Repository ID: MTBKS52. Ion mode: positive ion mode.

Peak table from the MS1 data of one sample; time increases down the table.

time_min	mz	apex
5.65	154.969	9.6e0
5.65	429.165	7.1e0
5.68	141.964	6.2e1
5.68	567.176	5.1e1
5.68	741.199	1.6e1
5.71	156.970	2.7e1
5.71	102.020	1.7e1
5.71	112.509	6.1e0
5.72	113.968	4.2e1
5.72	712.235	2.1e1
5.72	112.960	8.1e0
5.72	113.962	3.6e1
5.72	102.508	6.7e0
5.74	111.521	1.1e1
5.76	100.515	1.6e1
5.76	153.949	7.1e0
5.77	101.043	1.2e1
5.77	147.061	9.1e0
5.79	112.019	4.6e1
5.79	149.942	1.1e1
5.79	114.970	9.7e0
5.80	579.133	6.6e1
5.80	412.037	3.6e1
5.80	208.947	8.1e0
5.82	112.973	7.1e0
5.85	158.001	3.6e1
5.87	119.058	5.1e0
5.89	141.963	6.5e1
5.89	155.009	1.9e1
5.89	201.029	9.5e0
5.93	184.979	2.0e1
5.94	172.984	1.0e1
5.95	101.049	1.5e1
5.95	223.987	7.1e0
5.96	110.020	4.2e1
5.96	145.925	7.2e0
5.96	187.973	6.1e0
5.99	154.991	2.1e1
5.99	111.531	1.5e1
6.00	139.967	1.2e1
6.00	102.096	8.1e0
6.00	101.044	6.1e0
6.02	100.511	1.5e1
6.02	631.105	9.1e0
6.03	141.962	5.1e1
6.03	158.004	2.6e1
6.04	111.515	1.3e1
6.05	699.196	7.5e1
6.05	701.211	1.4e1
6.06	112.019	5.2e1
6.07	111.977	1.2e1
6.11	186.962	8.5e1
6.12	113.968	4.3e1
6.12	112.515	8.3e0
6.12	113.009	7.0e0
6.13	690.210	5.3e1
6.13	143.965	1.1e1
6.13	102.095	8.1e0
6.15	129.035	7.1e0
6.15	131.975	5.7e0
6.16	171.996	2.7e1
6.17	169.972	1.4e1
6.17	153.985	7.1e0
6.22	149.959	2.7e1
6.22	111.521	1.3e1
6.22	447.193	7.1e0
6.22	117.938	5.1e0
6.23	201.004	1.7e1
6.24	112.015	5.7e1
6.24	141.960	5.5e1
6.24	113.965	4.8e1
6.24	102.037	9.7e0
6.25	113.008	4.1e0
6.26	171.982	2.5e1
6.27	433.257	3.0e1
6.31	113.968	4.4e1
6.31	112.020	4.3e1
6.32	155.002	1.8e1
6.33	171.996	2.9e1
6.33	714.290	1.2e1
6.39	559.193	3.8e1
6.39	114.982	1.0e1
6.40	131.967	1.1e1
6.41	879.180	2.1e1
6.41	659.083	1.6e1
6.42	128.956	4.2e1
6.42	111.523	2.2e1
6.42	200.016	6.1e0
6.43	149.968	1.6e1
6.43	137.981	6.1e0
6.47	139.991	1.5e1
6.47	172.983	1.3e1
6.47	331.092	7.4e0
6.49	141.956	4.7e1
6.52	154.989	2.8e1
6.52	137.070	3.0e0
6.53	117.934	6.1e0
6.54	102.515	5.1e0
6.55	159.968	3.1e1
6.55	175.042	4.1e0
